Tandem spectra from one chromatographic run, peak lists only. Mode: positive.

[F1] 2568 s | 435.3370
-----
- 417.4413 | 100%
- 377.4437 | 46%
- 322.9894 | 25%
- 277.2033 | 21%
- 291.2088 | 16%
- 141.0682 | 16%
- 127.1326 | 15%
- 143.1268 | 14%
- 290.1839 | 13%
- 324.2609 | 12%
- 375.3303 | 11%
- 276.2784 | 11%
- 399.4396 | 11%
- 325.0047 | 10%
- 99.1111 | 10%
- 351.1476 | 10%
- 376.4130 | 9%
- 418.4250 | 9%
-----

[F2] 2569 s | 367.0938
-----
- 309.0114 | 100%
- 349.2868 | 85%
- 340.1658 | 23%
- 306.9889 | 11%
- 331.3464 | 10%
- 321.2383 | 6%
- 293.3120 | 6%
- 311.1481 | 6%
- 283.2148 | 5%
- 350.3788 | 4%
- 185.1816 | 4%
- 332.2570 | 4%
- 206.9828 | 4%
- 255.2393 | 4%
- 323.3476 | 3%
- 149.1340 | 3%
- 125.1163 | 3%
- 275.2415 | 3%
-----

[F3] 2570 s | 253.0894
-----
- 235.1745 | 100%
- 211.1169 | 39%
- 195.0041 | 32%
- 217.2120 | 21%
- 58.9686 | 16%
- 207.2241 | 13%
- 193.1279 | 12%
- 123.1031 | 7%
- 138.0418 | 7%
- 175.1722 | 7%
- 225.2329 | 6%
- 196.1229 | 6%
- 137.0242 | 5%
- 236.2682 | 5%
- 171.0850 | 5%
- 221.1473 | 4%
- 177.1392 | 4%
- 81.0946 | 4%
-----

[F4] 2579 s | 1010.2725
-----
- 636.4530 | 100%
- 654.3399 | 90%
- 340.0540 | 24%
- 993.3507 | 8%
- 635.0988 | 6%
- 992.6332 | 6%
- 925.5405 | 5%
- 966.4594 | 3%
- 608.4171 | 3%
- 657.8912 | 3%
- 279.2811 | 3%
- 892.5566 | 2%
- 862.6943 | 2%
-----

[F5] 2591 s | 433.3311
-----
- 289.1179 | 100%
- 275.1292 | 78%
- 141.0561 | 66%
- 127.0120 | 63%
- 85.0503 | 40%
- 307.1901 | 26%
- 293.1946 | 26%
- 99.0845 | 16%
- 148.9526 | 7%
- 415.3169 | 4%
- 321.0077 | 4%
- 322.9247 | 3%
- 275.7422 | 3%
- 273.8852 | 3%
- 416.4002 | 2%
-----

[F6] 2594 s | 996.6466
-----
- 978.8613 | 100%
- 939.4397 | 66%
- 911.6401 | 56%
- 492.8309 | 39%
- 880.8190 | 37%
- 672.8459 | 37%
- 964.9157 | 27%
- 853.6707 | 25%
- 429.0690 | 23%
- 816.3765 | 22%
- 636.7781 | 21%
- 952.6859 | 21%
- 877.3518 | 21%
- 669.4355 | 16%
- 938.2061 | 16%
- 979.7651 | 15%
- 856.9153 | 15%
- 690.3398 | 15%
-----

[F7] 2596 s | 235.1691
-----
- 118.0601 | 100%
- 217.2465 | 27%
- 179.1384 | 18%
- 161.1451 | 11%
- 193.0121 | 8%
- 132.1448 | 6%
- 207.1521 | 4%
- 191.1992 | 4%
- 147.1391 | 3%
- 218.2464 | 3%
- 128.9250 | 3%
- 175.1424 | 3%
- 189.1266 | 2%
-----

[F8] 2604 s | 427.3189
-----
- 269.1578 | 100%
- 409.3707 | 45%
- 307.2981 | 37%
- 315.3378 | 30%
- 287.1969 | 18%
- 129.0306 | 13%
- 410.4351 | 12%
- 217.1819 | 12%
- 367.2557 | 8%
- 203.1203 | 8%
- 185.0038 | 8%
- 111.0572 | 7%
- 419.1401 | 6%
- 353.1817 | 5%
- 369.0755 | 4%
- 308.3143 | 4%
- 297.1904 | 4%
- 324.3737 | 4%
-----

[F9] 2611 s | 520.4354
-----
- 503.4614 | 100%
- 502.4944 | 51%
- 474.6567 | 12%
- 435.2944 | 9%
- 462.2587 | 8%
- 504.5869 | 8%
- 398.1477 | 8%
- 478.1834 | 7%
- 461.4057 | 6%
- 433.3489 | 6%
- 512.2553 | 5%
- 283.2971 | 5%
- 501.1648 | 5%
- 438.2808 | 4%
- 185.1623 | 4%
- 338.1908 | 4%
- 264.2196 | 4%
- 326.3426 | 4%
-----

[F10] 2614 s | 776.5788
-----
- 184.0396 | 100%
- 758.7690 | 31%
- 591.7406 | 30%
- 759.7092 | 5%
- 689.5895 | 5%
- 184.9887 | 3%
- 504.5727 | 2%
- 690.5248 | 2%
- 493.4538 | 2%
- 652.7225 | 2%
-----

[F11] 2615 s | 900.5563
-----
- 842.6981 | 100%
- 841.8235 | 73%
- 815.7852 | 61%
- 883.7780 | 38%
- 857.8696 | 33%
- 615.7737 | 32%
- 658.5911 | 32%
- 756.7346 | 32%
- 856.6475 | 28%
- 883.1057 | 27%
- 843.7059 | 26%
- 759.5643 | 26%
- 715.8420 | 25%
- 456.3887 | 25%
- 869.5076 | 24%
- 473.3521 | 22%
- 772.7377 | 22%
- 455.4205 | 19%
-----

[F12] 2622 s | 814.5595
-----
- 629.7056 | 100%
- 796.7394 | 64%
- 184.0070 | 44%
- 755.5958 | 16%
- 756.8057 | 12%
- 691.7888 | 12%
- 796.1095 | 10%
- 780.8600 | 8%
- 797.8497 | 8%
- 771.6042 | 7%
- 778.8241 | 7%
- 729.6376 | 6%
- 727.6879 | 6%
- 464.3657 | 5%
- 740.5550 | 5%
- 754.9780 | 5%
- 565.4761 | 4%
- 607.8112 | 4%
-----

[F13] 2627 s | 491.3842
-----
- 431.4707 | 100%
- 446.5131 | 91%
- 445.4595 | 68%
- 482.9647 | 47%
- 470.8870 | 35%
- 221.2014 | 35%
- 406.2138 | 24%
- 472.9194 | 24%
- 305.3669 | 22%
- 375.3524 | 22%
- 437.7481 | 22%
- 474.4427 | 20%
- 447.5318 | 18%
- 407.2403 | 18%
- 225.1683 | 16%
- 109.0085 | 14%
- 450.1695 | 13%
- 191.2336 | 13%
-----

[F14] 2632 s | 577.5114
-----
- 559.5906 | 100%
- 265.2192 | 72%
- 569.1581 | 64%
- 237.2712 | 46%
- 266.2066 | 44%
- 560.6465 | 29%
- 239.2565 | 26%
- 519.5495 | 22%
- 135.0272 | 18%
- 561.6198 | 18%
- 493.0902 | 17%
- 164.1067 | 14%
- 293.3234 | 14%
- 376.3545 | 12%
- 541.5292 | 12%
- 475.6725 | 12%
- 502.7221 | 12%
- 447.5446 | 11%
-----

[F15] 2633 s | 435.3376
-----
- 417.5067 | 100%
- 291.2212 | 45%
- 127.0995 | 40%
- 377.3237 | 36%
- 141.1329 | 33%
- 290.2269 | 30%
- 323.0507 | 29%
- 277.2973 | 28%
- 128.1581 | 26%
- 275.1462 | 22%
- 309.3222 | 22%
- 351.1662 | 14%
- 142.1705 | 13%
- 393.4710 | 13%
- 325.0427 | 10%
- 295.2671 | 10%
- 289.3170 | 9%
- 193.1586 | 9%
-----

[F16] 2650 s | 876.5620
-----
- 791.6759 | 100%
- 858.7938 | 89%
- 286.9241 | 42%
- 691.6885 | 31%
- 789.6710 | 31%
- 534.8084 | 24%
- 841.6988 | 21%
- 832.8455 | 21%
- 845.7838 | 20%
- 818.6779 | 19%
- 732.8231 | 18%
- 576.0327 | 17%
- 340.0732 | 15%
- 734.1956 | 15%
- 859.6447 | 15%
- 566.4769 | 15%
- 864.6567 | 15%
- 577.8016 | 14%
-----

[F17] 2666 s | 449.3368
-----
- 431.4819 | 100%
- 404.3818 | 15%
- 389.3606 | 15%
- 309.2748 | 11%
- 408.2032 | 10%
- 376.4606 | 10%
- 432.4160 | 10%
- 405.4728 | 9%
- 440.7343 | 6%
- 433.2445 | 6%
- 141.0635 | 5%
- 364.3026 | 5%
- 377.3081 | 5%
- 299.3682 | 4%
- 361.3287 | 4%
- 142.1595 | 4%
- 291.3297 | 4%
- 164.1393 | 4%
-----

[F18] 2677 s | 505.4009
-----
- 487.4738 | 100%
- 447.3701 | 24%
- 497.2363 | 14%
- 452.3116 | 11%
- 443.3826 | 11%
- 421.4412 | 10%
- 364.3667 | 8%
- 445.3191 | 8%
- 469.3935 | 7%
- 353.3472 | 7%
- 221.2406 | 6%
- 407.3891 | 6%
- 378.9832 | 6%
- 375.4078 | 6%
- 109.0958 | 6%
- 417.3669 | 5%
- 457.6937 | 5%
- 137.1110 | 5%
-----

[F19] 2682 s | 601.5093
-----
- 314.2737 | 100%
- 315.2639 | 69%
- 313.2539 | 56%
- 583.6617 | 12%
- 584.5704 | 10%
- 270.2569 | 6%
- 269.3081 | 4%
- 545.4017 | 4%
- 542.4237 | 3%
- 592.9509 | 3%
- 344.3802 | 3%
- 203.1918 | 2%
- 240.2467 | 2%
-----

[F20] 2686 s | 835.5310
-----
- 776.6773 | 100%
- 650.7132 | 31%
- 748.5222 | 29%
- 817.5450 | 17%
- 747.5036 | 14%
- 652.6830 | 12%
- 777.8170 | 10%
- 805.6857 | 8%
- 578.4552 | 8%
- 718.6949 | 7%
- 751.9650 | 7%
- 605.6621 | 7%
- 575.6685 | 6%
- 749.4864 | 5%
- 799.6923 | 5%
- 345.3622 | 5%
- 726.8531 | 4%
- 623.4251 | 4%
-----

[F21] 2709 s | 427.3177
-----
- 427.3194 | 100%
- 111.0441 | 14%
- 101.0599 | 13%
- 129.0551 | 7%
- 371.2982 | 6%
- 268.8444 | 6%
- 115.0608 | 6%
- 323.4019 | 6%
- 419.2384 | 6%
- 93.0116 | 6%
- 330.2123 | 5%
- 220.8004 | 5%
-----

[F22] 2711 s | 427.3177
-----
- 269.1617 | 100%
- 409.3014 | 47%
- 287.2003 | 34%
- 315.2383 | 25%
- 185.1503 | 17%
- 128.9993 | 14%
- 410.3384 | 11%
- 385.3481 | 10%
- 297.2832 | 10%
- 367.3405 | 8%
- 203.1233 | 7%
- 301.2832 | 6%
- 111.0349 | 5%
- 371.2761 | 5%
- 419.9315 | 5%
- 369.2600 | 4%
- 392.4157 | 4%
- 189.0686 | 4%
-----

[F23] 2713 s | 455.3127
-----
- 437.3821 | 100%
- 438.4107 | 38%
- 315.1727 | 27%
- 329.3759 | 21%
- 410.9139 | 18%
- 283.2198 | 13%
- 395.3728 | 10%
- 238.1095 | 9%
- 381.4366 | 9%
- 399.3949 | 8%
- 409.7303 | 8%
- 446.2769 | 7%
- 209.1134 | 7%
- 411.7408 | 7%
- 419.5016 | 6%
- 195.2105 | 6%
- 371.3613 | 6%
- 246.1930 | 6%
-----

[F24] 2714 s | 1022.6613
-----
- 1004.7307 | 100%
- 518.6188 | 46%
- 879.5245 | 38%
- 937.6677 | 34%
- 736.4003 | 25%
- 924.6230 | 24%
- 979.5683 | 23%
- 993.0790 | 23%
- 964.5571 | 20%
- 1005.5817 | 18%
- 882.9169 | 18%
- 986.8434 | 15%
- 637.4073 | 15%
- 766.4819 | 14%
- 749.5047 | 11%
- 932.8614 | 11%
- 680.7310 | 11%
- 779.4523 | 11%
-----

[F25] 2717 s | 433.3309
-----
- 275.0850 | 100%
- 289.1273 | 84%
- 141.0309 | 64%
- 127.0209 | 51%
- 148.9176 | 44%
- 85.0010 | 31%
- 307.1660 | 20%
- 293.1356 | 19%
- 99.0394 | 15%
- 415.4060 | 12%
- 320.9083 | 10%
- 274.0574 | 5%
- 322.9102 | 5%
- 416.3792 | 4%
- 389.3874 | 2%
-----

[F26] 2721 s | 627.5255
-----
- 340.3085 | 100%
- 341.3192 | 72%
- 339.3550 | 55%
- 270.2118 | 8%
- 609.5468 | 6%
- 203.1858 | 4%
- 204.1613 | 4%
- 569.6065 | 3%
- 271.2763 | 3%
- 610.5863 | 3%
- 269.2477 | 2%
- 394.3943 | 2%
- 199.1390 | 2%
-----

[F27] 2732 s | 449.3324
-----
- 431.3803 | 100%
- 309.2108 | 90%
- 308.2913 | 77%
- 141.0858 | 76%
- 142.0657 | 57%
- 290.1709 | 45%
- 291.2194 | 38%
- 289.2174 | 24%
- 307.2671 | 22%
- 99.0405 | 20%
- 391.4553 | 19%
- 86.1190 | 13%
- 143.1086 | 12%
- 432.5135 | 9%
- 148.9644 | 8%
- 407.4910 | 8%
- 389.4464 | 7%
- 329.2939 | 7%
-----

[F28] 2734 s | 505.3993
-----
- 497.1247 | 100%
- 488.4687 | 94%
- 431.4621 | 87%
- 449.4418 | 78%
- 447.4829 | 56%
- 461.4226 | 50%
- 463.2180 | 42%
- 417.4598 | 40%
- 469.4117 | 34%
- 379.2564 | 31%
- 445.5099 | 29%
- 265.2290 | 24%
- 377.4416 | 21%
- 132.0947 | 20%
- 422.7296 | 19%
- 311.3595 | 19%
- 459.7418 | 19%
- 215.0865 | 17%
-----

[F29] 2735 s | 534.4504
-----
- 516.5634 | 100%
- 517.5090 | 66%
- 525.6340 | 27%
- 474.5700 | 26%
- 485.5820 | 21%
- 488.8112 | 17%
- 478.5519 | 17%
- 491.4153 | 16%
- 499.5379 | 16%
- 445.8020 | 13%
- 247.1378 | 13%
- 438.9890 | 13%
- 498.6076 | 12%
- 475.3669 | 10%
- 490.6789 | 9%
- 321.2625 | 9%
- 476.5838 | 7%
- 302.8437 | 7%
-----

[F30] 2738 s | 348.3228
-----
- 330.3240 | 100%
- 340.1721 | 49%
- 264.2789 | 46%
- 271.2496 | 41%
- 217.0493 | 41%
- 122.9927 | 39%
- 302.3154 | 30%
- 154.1068 | 28%
- 257.0892 | 26%
- 306.3459 | 26%
- 133.1077 | 21%
- 182.1738 | 21%
- 185.0957 | 20%
- 313.3559 | 19%
- 331.4059 | 18%
- 290.2672 | 16%
- 183.0064 | 13%
- 292.1431 | 13%
-----

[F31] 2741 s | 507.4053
-----
- 489.4792 | 100%
- 490.5757 | 21%
- 447.5245 | 17%
- 132.0646 | 12%
- 225.2232 | 11%
- 271.1186 | 9%
- 495.4336 | 8%
- 451.4086 | 7%
- 253.0822 | 7%
- 305.3731 | 6%
- 321.2241 | 6%
- 459.5244 | 6%
- 123.0623 | 5%
- 475.6991 | 5%
- 445.4590 | 5%
- 333.3949 | 5%
- 430.5146 | 4%
- 283.1486 | 4%
-----

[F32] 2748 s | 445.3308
-----
- 429.1482 | 100%
- 427.4149 | 64%
- 139.1306 | 48%
- 289.2296 | 31%
- 287.1418 | 27%
- 307.2497 | 22%
- 141.1353 | 21%
- 132.0762 | 17%
- 314.3651 | 13%
- 85.0617 | 8%
- 305.3333 | 4%
- 83.0363 | 3%
- 437.1867 | 3%
- 369.3629 | 2%
- 389.2737 | 2%
- 130.9784 | 2%
- 148.9568 | 2%
- 429.9396 | 2%
-----

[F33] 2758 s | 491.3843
-----
- 473.4781 | 100%
- 431.4737 | 29%
- 474.4949 | 28%
- 482.6748 | 26%
- 446.4723 | 19%
- 435.4712 | 19%
- 433.4189 | 11%
- 483.4734 | 10%
- 253.0435 | 7%
- 414.0880 | 7%
- 403.4083 | 7%
- 407.3279 | 6%
- 445.3864 | 6%
- 257.1910 | 6%
- 187.9134 | 6%
- 379.2094 | 6%
- 239.1991 | 6%
- 335.3315 | 6%
-----

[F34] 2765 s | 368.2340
-----
- 312.2440 | 100%
- 353.3272 | 94%
- 311.3503 | 22%
- 256.1773 | 13%
- 350.2996 | 13%
- 354.3990 | 10%
- 313.1948 | 7%
- 310.2959 | 6%
- 270.3170 | 4%
- 323.2343 | 3%
- 309.2136 | 3%
- 106.1149 | 3%
- 308.3125 | 3%
- 324.3812 | 3%
- 305.2544 | 2%
- 255.1343 | 2%
- 241.1779 | 2%
-----

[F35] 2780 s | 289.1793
-----
- 271.2989 | 100%
- 228.2386 | 48%
- 227.2564 | 42%
- 106.0470 | 41%
- 272.1671 | 33%
- 247.2587 | 25%
- 165.0867 | 20%
- 107.1007 | 18%
- 229.0848 | 18%
- 261.2065 | 16%
- 205.2634 | 10%
- 190.1856 | 10%
- 191.1901 | 9%
- 187.1294 | 9%
- 137.1572 | 8%
- 176.1344 | 8%
- 147.1003 | 7%
- 83.0494 | 7%
-----

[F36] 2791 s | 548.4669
-----
- 530.5284 | 100%
- 531.5417 | 55%
- 539.7608 | 26%
- 313.3437 | 23%
- 488.3215 | 15%
- 236.9860 | 15%
- 270.2814 | 14%
- 489.3492 | 13%
- 503.2884 | 12%
- 125.1000 | 11%
- 490.5695 | 10%
- 470.7052 | 10%
- 425.4220 | 9%
- 452.3521 | 9%
- 513.2427 | 9%
- 540.4578 | 9%
- 430.7357 | 9%
- 227.2689 | 9%
-----

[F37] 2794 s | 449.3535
-----
- 141.0228 | 100%
- 291.1325 | 96%
- 290.1682 | 84%
- 142.0543 | 77%
- 309.2069 | 47%
- 308.1697 | 40%
- 85.0135 | 37%
- 289.1109 | 34%
- 99.0329 | 26%
- 143.0486 | 17%
- 100.1172 | 16%
- 85.9771 | 15%
- 431.4080 | 13%
- 307.1258 | 11%
- 391.4425 | 4%
- 150.0000 | 4%
- 83.0752 | 3%
- 287.7771 | 3%
-----

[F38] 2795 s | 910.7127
-----
- 650.6547 | 100%
- 826.5758 | 99%
- 648.6467 | 51%
- 893.5883 | 48%
- 649.5737 | 32%
- 892.6624 | 30%
- 651.5999 | 29%
- 825.6699 | 21%
- 850.7603 | 21%
- 798.7693 | 16%
- 283.0253 | 13%
- 761.6049 | 13%
- 567.4683 | 12%
- 724.6943 | 11%
- 749.6847 | 11%
- 481.3359 | 11%
- 807.6505 | 11%
- 285.0247 | 10%
-----

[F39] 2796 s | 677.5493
-----
- 184.0732 | 100%
- 185.0768 | 29%
- 186.0775 | 13%
- 124.9997 | 3%
-----

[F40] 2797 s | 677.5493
-----
- 184.0148 | 100%
- 185.0125 | 38%
- 659.6396 | 18%
- 186.0204 | 17%
-----

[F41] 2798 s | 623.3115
-----
- 606.2065 | 100%
- 267.1772 | 50%
- 321.9749 | 31%
- 604.8113 | 4%
- 567.4845 | 2%
- 603.9641 | 2%
-----

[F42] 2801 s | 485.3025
-----
- 467.5307 | 100%
- 468.5428 | 53%
- 440.4695 | 28%
- 429.5093 | 21%
- 476.7781 | 21%
- 466.5217 | 17%
- 427.2560 | 15%
- 329.3058 | 14%
- 359.3354 | 13%
- 425.3962 | 13%
- 311.3775 | 12%
- 303.2818 | 11%
- 401.4637 | 11%
- 255.1774 | 10%
- 335.3348 | 9%
- 449.4116 | 7%
- 444.3161 | 6%
- 450.5369 | 6%
-----

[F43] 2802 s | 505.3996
-----
- 487.5267 | 100%
- 489.7666 | 28%
- 319.2102 | 23%
- 469.6658 | 22%
- 249.1218 | 20%
- 451.6542 | 18%
- 251.1642 | 17%
- 369.3825 | 17%
- 207.1095 | 17%
- 497.5826 | 15%
- 212.9712 | 15%
- 401.4338 | 14%
- 488.3513 | 11%
- 193.1374 | 11%
- 335.2308 | 10%
- 120.9976 | 10%
- 420.9181 | 10%
- 408.3932 | 9%
-----

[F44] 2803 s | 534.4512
-----
- 516.6093 | 100%
- 517.6003 | 50%
- 447.3314 | 26%
- 525.8409 | 23%
- 510.1314 | 15%
- 476.3517 | 11%
- 473.2635 | 10%
- 199.1168 | 10%
- 475.2477 | 9%
- 394.2811 | 8%
- 424.3707 | 8%
- 280.2840 | 8%
- 147.0912 | 8%
- 314.3270 | 8%
- 291.6794 | 8%
- 438.3384 | 7%
- 449.2260 | 7%
- 448.0887 | 6%
-----

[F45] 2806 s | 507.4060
-----
- 489.5442 | 100%
- 490.4358 | 19%
- 448.4099 | 18%
- 132.1401 | 9%
- 461.5168 | 9%
- 235.0786 | 7%
- 433.4692 | 6%
- 471.5549 | 6%
- 241.0131 | 5%
- 409.4680 | 5%
- 465.4838 | 5%
- 279.3057 | 5%
- 271.1272 | 4%
- 309.3019 | 4%
- 225.1055 | 4%
- 415.0923 | 4%
- 419.4587 | 4%
- 251.2858 | 4%
-----

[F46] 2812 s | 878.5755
-----
- 791.5388 | 100%
- 793.6115 | 33%
- 286.9536 | 31%
- 697.6398 | 17%
- 792.6144 | 17%
- 861.6461 | 15%
- 860.7460 | 11%
- 794.4595 | 9%
- 698.7588 | 8%
- 314.3758 | 8%
- 818.6977 | 8%
- 624.1953 | 7%
- 719.5737 | 7%
- 820.6747 | 6%
- 817.9695 | 6%
- 820.0463 | 6%
- 761.8779 | 6%
- 802.9367 | 6%
-----

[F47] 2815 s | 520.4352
-----
- 503.4163 | 100%
- 502.5147 | 71%
- 264.2296 | 65%
- 447.3990 | 35%
- 387.4610 | 11%
- 462.5231 | 9%
- 361.9318 | 8%
- 478.5324 | 6%
- 357.4094 | 6%
- 461.4922 | 6%
- 477.3919 | 6%
- 475.5146 | 6%
- 504.1815 | 6%
- 446.4844 | 5%
- 445.4683 | 4%
- 270.2764 | 4%
- 464.3160 | 4%
- 437.3904 | 4%
-----

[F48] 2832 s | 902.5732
-----
- 456.4141 | 100%
- 817.7487 | 82%
- 717.8095 | 77%
- 884.3995 | 54%
- 469.4915 | 52%
- 625.5410 | 49%
- 455.3920 | 45%
- 804.6746 | 45%
- 844.5495 | 44%
- 470.4532 | 37%
- 842.6238 | 32%
- 448.8453 | 31%
- 885.9366 | 28%
- 562.3257 | 27%
- 782.7770 | 26%
- 783.6603 | 26%
- 815.6555 | 24%
- 885.1642 | 24%
-----

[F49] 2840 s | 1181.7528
-----
- 713.0048 | 100%
- 511.4572 | 100%
- 309.0667 | 74%
- 1121.1000 | 74%
- 797.8049 | 73%
- 917.5364 | 68%
- 566.6382 | 64%
- 1164.0225 | 63%
- 1014.6353 | 61%
- 1164.6654 | 57%
- 1095.5199 | 54%
- 803.8888 | 54%
- 847.1871 | 48%
- 675.7512 | 47%
- 897.3210 | 47%
- 931.6363 | 39%
- 1107.8309 | 37%
- 798.6863 | 18%
-----

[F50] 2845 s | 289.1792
-----
- 271.2322 | 100%
- 177.1895 | 56%
- 106.1008 | 55%
- 227.1635 | 36%
- 257.2488 | 25%
- 179.1125 | 24%
- 229.1645 | 23%
- 135.1490 | 22%
- 258.2030 | 21%
- 272.2791 | 19%
- 245.1620 | 18%
- 139.9942 | 16%
- 243.1274 | 15%
- 201.1507 | 15%
- 175.1536 | 14%
- 195.1118 | 13%
- 261.2977 | 10%
- 146.1517 | 10%
-----

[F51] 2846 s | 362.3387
-----
- 334.3535 | 100%
- 345.3456 | 69%
- 193.1873 | 39%
- 303.2698 | 34%
- 271.7139 | 33%
- 249.2523 | 31%
- 294.6880 | 30%
- 302.1962 | 29%
- 234.2128 | 27%
- 299.3004 | 26%
- 326.3517 | 23%
- 190.0970 | 20%
- 285.2090 | 19%
- 319.1873 | 18%
- 124.0058 | 17%
- 126.1051 | 15%
- 192.2109 | 15%
- 251.2616 | 15%
-----

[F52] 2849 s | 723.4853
-----
- 184.0731 | 100%
- 185.0762 | 14%
- 540.4788 | 13%
- 146.9809 | 9%
- 404.1239 | 8%
- 541.3867 | 8%
- 214.0800 | 7%
- 97.9409 | 7%
- 509.8191 | 6%
- 498.7893 | 6%
- 223.9174 | 6%
- 371.7597 | 6%
- 320.8293 | 6%
- 360.4278 | 6%
- 672.1909 | 6%
- 546.3807 | 6%
- 571.4999 | 5%
- 113.8962 | 5%
-----

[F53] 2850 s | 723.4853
-----
- 665.5583 | 100%
- 664.5779 | 61%
- 625.6280 | 38%
- 538.7450 | 29%
- 599.4886 | 24%
- 184.0041 | 24%
- 705.9473 | 22%
- 706.6865 | 20%
- 541.7198 | 19%
- 365.4137 | 17%
- 704.9458 | 11%
- 364.2818 | 11%
- 579.8131 | 9%
- 185.2133 | 8%
- 582.6737 | 7%
- 662.4785 | 7%
- 363.3644 | 7%
- 577.7026 | 7%
-----

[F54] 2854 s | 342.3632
-----
- 324.3448 | 100%
- 283.2396 | 55%
- 284.1844 | 26%
- 188.0135 | 25%
- 164.9319 | 23%
- 151.1354 | 20%
- 250.1466 | 19%
- 297.3512 | 18%
- 255.0564 | 17%
- 327.1454 | 17%
- 117.9817 | 15%
- 83.1152 | 13%
- 107.0428 | 13%
- 297.9766 | 12%
- 158.1577 | 11%
- 326.0072 | 11%
- 327.9765 | 11%
- 207.0929 | 10%
-----

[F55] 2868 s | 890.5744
-----
- 803.7025 | 100%
- 287.0546 | 82%
- 831.6741 | 70%
- 872.8128 | 43%
- 827.3813 | 34%
- 585.7172 | 28%
- 830.6681 | 25%
- 722.7191 | 22%
- 845.3271 | 20%
- 848.7712 | 20%
- 629.6776 | 20%
- 613.5651 | 19%
- 873.7943 | 18%
- 805.5572 | 16%
- 540.1666 | 15%
- 723.5881 | 14%
- 829.0527 | 13%
- 832.7556 | 13%
-----

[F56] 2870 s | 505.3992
-----
- 487.4682 | 100%
- 445.4037 | 21%
- 460.4890 | 16%
- 419.9060 | 12%
- 447.4642 | 11%
- 195.1669 | 10%
- 385.4168 | 10%
- 488.4215 | 9%
- 267.2176 | 9%
- 469.6596 | 8%
- 407.4890 | 8%
- 431.2833 | 7%
- 417.3796 | 6%
- 441.5182 | 5%
- 411.2964 | 5%
- 475.7471 | 5%
- 391.4529 | 5%
- 370.2642 | 5%
-----

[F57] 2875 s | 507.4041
-----
- 489.4997 | 100%
- 462.3967 | 41%
- 461.5431 | 18%
- 447.3950 | 16%
- 490.4032 | 10%
- 132.0706 | 9%
- 449.4786 | 8%
- 271.1086 | 6%
- 499.4932 | 5%
- 471.6574 | 5%
- 448.5071 | 5%
- 433.3689 | 4%
- 243.0539 | 4%
- 472.3133 | 3%
- 236.9772 | 3%
- 451.4069 | 3%
- 183.1481 | 3%
- 413.3944 | 3%
-----

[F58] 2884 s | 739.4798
-----
- 680.5041 | 100%
- 503.4539 | 12%
- 603.6767 | 9%
- 721.6230 | 7%
- 556.5727 | 5%
- 681.6394 | 4%
- 598.5973 | 4%
- 627.6976 | 3%
- 419.4310 | 3%
- 285.3287 | 2%
- 663.7047 | 2%
- 608.8270 | 2%
- 720.3371 | 2%
- 694.6395 | 2%
- 303.2674 | 2%
- 401.4097 | 2%
-----

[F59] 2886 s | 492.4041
-----
- 264.2681 | 100%
- 149.0231 | 46%
- 282.2792 | 22%
- 236.2368 | 13%
- 252.2679 | 9%
- 474.4671 | 8%
- 340.3376 | 5%
- 410.2023 | 4%
- 217.9079 | 4%
- 135.8460 | 4%
- 228.9524 | 4%
- 198.0834 | 4%
- 281.1303 | 4%
- 248.8904 | 4%
- 261.1320 | 3%
-----

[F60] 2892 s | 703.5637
-----
- 184.0121 | 100%
- 184.9881 | 27%
- 685.5981 | 13%
- 185.9851 | 9%
-----

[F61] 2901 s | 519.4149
-----
- 501.5276 | 100%
- 502.5478 | 22%
- 264.3067 | 9%
- 459.4957 | 9%
- 463.4467 | 8%
- 483.6736 | 7%
- 461.5366 | 7%
- 481.4088 | 5%
- 489.0408 | 5%
- 387.3192 | 5%
- 313.3294 | 4%
- 391.2390 | 4%
- 474.4313 | 4%
- 421.5079 | 4%
- 477.5508 | 4%
- 511.3305 | 4%
- 415.1839 | 4%
- 255.1705 | 3%
-----

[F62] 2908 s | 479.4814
-----
- 461.4266 | 100%
- 434.3892 | 54%
- 443.5001 | 48%
- 151.0774 | 44%
- 109.0647 | 39%
- 193.1076 | 35%
- 123.0705 | 34%
- 447.4155 | 32%
- 111.0365 | 29%
- 165.0789 | 28%
- 462.4615 | 25%
- 124.9891 | 22%
- 191.0760 | 20%
- 137.0343 | 19%
- 179.1480 | 16%
- 433.4289 | 15%
- 153.0035 | 15%
- 221.2810 | 15%
-----

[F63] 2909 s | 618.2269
-----
- 599.7420 | 100%
- 600.6519 | 66%
- 601.6690 | 40%
- 559.5974 | 40%
- 557.5754 | 34%
- 535.0015 | 29%
- 555.7051 | 23%
- 573.5576 | 21%
- 385.7040 | 20%
- 558.6593 | 18%
- 240.1918 | 17%
- 560.6312 | 15%
- 545.5019 | 15%
- 308.3082 | 14%
- 506.5745 | 14%
- 503.6916 | 12%
- 528.4132 | 12%
- 189.1692 | 11%
-----

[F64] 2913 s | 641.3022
-----
- 517.5162 | 100%
- 623.6144 | 60%
- 354.3461 | 26%
- 353.4232 | 24%
- 624.5867 | 21%
- 355.3667 | 17%
- 495.5262 | 13%
- 596.4659 | 11%
- 341.4059 | 8%
- 542.5157 | 8%
- 384.4319 | 8%
- 583.5696 | 8%
- 473.2903 | 7%
- 585.4877 | 7%
- 551.8993 | 7%
- 580.5490 | 6%
- 519.0147 | 6%
- 622.6465 | 6%
-----

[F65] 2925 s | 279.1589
-----
- 205.0490 | 100%
- 148.9549 | 36%
- 261.2531 | 22%
- 167.0626 | 21%
- 243.2988 | 6%
- 203.2395 | 3%
- 237.1466 | 3%
- 223.2082 | 3%
- 233.0811 | 2%
-----

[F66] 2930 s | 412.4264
-----
- 301.1135 | 100%
- 394.4802 | 54%
- 395.3524 | 51%
- 377.4107 | 29%
- 352.3404 | 16%
- 356.4406 | 11%
- 255.2885 | 7%
- 281.1767 | 6%
- 324.3161 | 5%
- 167.1724 | 5%
- 171.0822 | 5%
- 354.3413 | 5%
- 123.1569 | 4%
- 351.4148 | 4%
- 371.2239 | 4%
- 236.1789 | 4%
- 325.2556 | 4%
- 99.0698 | 3%
-----

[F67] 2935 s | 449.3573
-----
- 291.2079 | 100%
- 290.1535 | 72%
- 140.9880 | 58%
- 431.4694 | 42%
- 142.0349 | 38%
- 289.1131 | 31%
- 309.2870 | 22%
- 308.2236 | 21%
- 85.0523 | 20%
- 148.9321 | 17%
- 99.0692 | 15%
- 143.0310 | 14%
- 149.9898 | 11%
- 430.3228 | 10%
- 100.0921 | 10%
- 391.4182 | 9%
- 413.4773 | 8%
- 375.4644 | 7%
-----

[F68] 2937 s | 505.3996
-----
- 487.5484 | 100%
- 488.5331 | 25%
- 445.4569 | 21%
- 460.4134 | 20%
- 447.4011 | 17%
- 459.5555 | 16%
- 497.0376 | 14%
- 475.2901 | 12%
- 431.4720 | 12%
- 421.3394 | 10%
- 384.3361 | 10%
- 463.2965 | 10%
- 239.0046 | 9%
- 441.7169 | 8%
- 446.5172 | 8%
- 393.4374 | 7%
- 379.4492 | 7%
- 329.3671 | 7%
-----

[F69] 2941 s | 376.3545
-----
- 358.3347 | 100%
- 359.3223 | 56%
- 331.2115 | 39%
- 293.3308 | 20%
- 316.2243 | 16%
- 113.0030 | 16%
- 316.8468 | 14%
- 208.2636 | 14%
- 111.0357 | 12%
- 140.9945 | 10%
- 247.0529 | 10%
- 236.2150 | 10%
- 329.3211 | 9%
- 270.3357 | 9%
- 137.0112 | 9%
- 229.9879 | 9%
- 257.1055 | 8%
- 151.1140 | 8%
-----

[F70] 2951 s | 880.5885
-----
- 287.0104 | 100%
- 793.6722 | 19%
- 556.6835 | 17%
- 862.7719 | 7%
- 848.9802 | 3%
- 695.6779 | 3%
- 822.5974 | 3%
- 305.1497 | 3%
- 538.7612 | 2%
- 700.6769 | 2%
- 794.6509 | 2%
-----

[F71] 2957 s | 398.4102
-----
- 380.4077 | 100%
- 111.8467 | 86%
- 360.3685 | 80%
- 376.6508 | 79%
- 200.8079 | 78%
- 147.0380 | 77%
- 281.2694 | 75%
- 224.7865 | 73%
- 207.9866 | 66%
-----

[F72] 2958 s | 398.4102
-----
- 299.2562 | 100%
- 380.3869 | 68%
- 381.3964 | 62%
- 199.1409 | 23%
- 338.4020 | 11%
- 368.4371 | 10%
- 247.3113 | 9%
- 321.2452 | 8%
- 255.1989 | 8%
- 231.0451 | 7%
- 357.3723 | 7%
- 324.2792 | 6%
- 352.6941 | 6%
- 339.0759 | 6%
- 175.1066 | 6%
- 371.3306 | 5%
- 336.3846 | 5%
- 194.1393 | 5%
-----

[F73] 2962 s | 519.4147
-----
- 501.5081 | 100%
- 262.2828 | 13%
- 461.4141 | 13%
- 502.5894 | 10%
- 463.5211 | 8%
- 489.5684 | 8%
- 474.5081 | 6%
- 233.0324 | 6%
- 415.3716 | 6%
- 223.0499 | 5%
- 435.4385 | 5%
- 431.4605 | 4%
- 459.5023 | 4%
- 476.2698 | 4%
- 132.9664 | 4%
- 445.5138 | 4%
- 164.1533 | 4%
- 325.3654 | 4%
-----

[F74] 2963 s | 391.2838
-----
- 149.0049 | 100%
- 279.2063 | 93%
- 113.0401 | 31%
- 167.0075 | 23%
- 261.0874 | 16%
- 71.0770 | 11%
-----

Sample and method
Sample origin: Homo sapiens
Instrument: LTQ Orbitrap Velos
Preparation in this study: MPLEx chloroform/methanol extraction of cells; lipid (organic) phase dried and analysed by LC-MS/MS on an LTQ Orbitrap Velos, HSS T3 column, positive mode.
Sample: material: primary lung fibroblasts; method: lipidomics LC-MS/MS, positive mode, HSS T3, LTQ Orbitrap Velos; time: 48 h; treatment: icMERS-CoV infection
Dataset: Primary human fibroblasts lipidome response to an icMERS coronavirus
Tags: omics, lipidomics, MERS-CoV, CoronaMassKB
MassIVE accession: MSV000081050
